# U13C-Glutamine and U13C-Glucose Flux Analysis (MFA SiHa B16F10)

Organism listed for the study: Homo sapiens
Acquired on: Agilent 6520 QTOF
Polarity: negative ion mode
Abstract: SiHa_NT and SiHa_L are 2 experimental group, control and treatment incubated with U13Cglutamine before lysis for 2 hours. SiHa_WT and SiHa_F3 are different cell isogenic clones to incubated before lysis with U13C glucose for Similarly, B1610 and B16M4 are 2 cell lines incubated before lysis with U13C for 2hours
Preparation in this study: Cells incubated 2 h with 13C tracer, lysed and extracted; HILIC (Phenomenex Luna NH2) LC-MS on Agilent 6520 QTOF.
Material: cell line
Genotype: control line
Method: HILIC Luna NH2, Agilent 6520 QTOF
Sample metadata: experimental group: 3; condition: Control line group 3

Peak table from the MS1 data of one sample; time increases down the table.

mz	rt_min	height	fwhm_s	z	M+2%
289.061	13.25	1.0e3	6	-	-
350.870	13.29	1.8e3	87	-	-
285.098	13.29	1.5e3	13	-	-
612.795	13.30	3.3e3	52	-	-
456.837	13.30	2.0e3	48	-	-
352.862	13.30	2.0e3	56	-	-
222.928	13.30	1.9e3	64	-	-
283.265	13.30	1.4e3	16	-	-
176.928	13.32	1.3e3	31	-	-
506.831	13.34	3.1e3	55	-	-
180.953	13.34	1.5e3	81	-	-
387.023	13.34	1.2e3	13	-	-
216.921	13.35	1.2e3	94	-	-
246.902	13.35	1.1e3	13	-	-
440.861	13.37	3.8e3	85	-	-
164.968	13.39	3.7e3	68	-	-
255.023	13.39	1.1e3	16	-	-
546.825	13.40	1.8e3	35	-	-
246.899	13.40	1.3e3	49	-	-
158.950	13.42	1.4e3	85	-	-
328.894	13.45	1.2e3	7	-	-
132.031	13.47	3.7e3	16	-	-
135.039	13.47	1.7e3	19	-	-
263.005	13.49	1.4e3	12	-	-
157.022	13.49	1.2e3	13	-	-
154.011	13.50	2.5e3	17	-	-
134.037	13.50	1.5e3	20	-	-
591.884	13.50	1.3e3	19	-	-
259.977	13.50	1.2e3	24	-	-
421.955	13.52	1.6e3	19	-	-
406.156	13.52	1.0e3	25	-	-
250.031	13.54	2.2e3	19	-	-
212.033	13.54	1.1e3	9	-	-
128.035	13.55	3.5e3	17	-	-
171.037	13.55	3.3e3	17	-	-
151.062	13.55	2.2e3	17	-	-
487.926	13.55	1.6e3	18	1	-
315.084	13.55	1.1e3	8	-	-
313.985	13.57	3.6e3	21	1	-
195.083	13.57	1.7e3	38	-	-
173.041	13.57	1.5e3	18	-	-
525.912	13.57	1.4e3	22	-	-
252.037	13.57	1.3e3	19	-	-
275.106	13.57	1.2e3	30	-	-
328.890	13.57	1.1e3	37	-	-
317.091	13.57	1.1e3	10	-	-
315.079	13.57	1.0e3	11	-	-
485.919	13.59	3.1e3	21	-	-
172.041	13.59	2.7e3	18	-	-
381.962	13.59	2.4e3	19	-	-
210.025	13.59	2.4e3	18	-	-
315.989	13.59	1.9e3	17	-	-
247.042	13.59	1.6e3	10	-	-
382.968	13.59	1.3e3	25	-	-
285.997	13.59	1.1e3	16	-	-
211.029	13.59	1.0e3	20	-	-
130.042	13.60	1.7e3	19	-	-
359.045	13.60	1.2e3	15	-	-
131.046	13.60	1.1e3	9	-	-
183.005	13.60	1.1e3	31	-	-
337.062	13.60	1.0e3	11	-	-
278.005	13.62	1.4e3	17	-	-
271.099	13.62	1.3e3	6	-	-
162.960	13.64	2.6e3	85	-	-
233.047	13.64	1.6e3	38	-	-
154.061	13.64	1.4e3	60	-	-
380.958	13.64	1.3e3	18	-	-
419.948	13.65	3.1e3	19	-	-
310.934	13.65	2.0e3	9	-	-
277.003	13.65	1.8e3	21	-	-
285.098	13.65	1.4e3	15	-	-
310.879	13.65	1.1e3	9	-	-
211.075	13.65	1.0e3	14	-	-
178.980	13.67	1.1e3	22	-	-
244.905	13.69	1.2e3	23	-	-
331.267	13.70	1.3e3	88	-	-
124.964	13.74	2.5e3	74	-	-
310.932	13.77	1.8e3	13	-	-
271.096	13.77	1.6e3	15	-	-
268.923	13.77	1.1e3	53	-	-
176.927	13.79	1.4e3	14	-	-
253.025	13.80	1.3e3	6	-	-
189.942	13.80	1.2e3	61	-	-
357.026	13.82	3.0e3	41	-	-
263.066	13.82	1.4e3	16	-	-
267.093	13.82	1.1e3	13	-	-
263.006	13.82	1.1e3	17	-	-
246.900	13.84	1.2e3	57	-	-
441.135	13.84	1.0e3	10	-	-
146.100	13.85	1.9e3	26	-	-
502.983	13.85	1.6e3	33	-	-
711.081	13.85	1.3e3	19	-	-
391.285	13.85	1.2e3	7	-	-
202.053	13.85	1.1e3	19	-	-
276.942	13.85	1.1e3	39	-	-
230.927	13.87	3.4e3	89	-	-
140.939	13.87	1.0e3	71	-	-
644.038	13.87	1.0e3	21	-	-
728.045	13.89	2.1e3	22	-	-
277.100	13.89	1.3e3	17	-	-
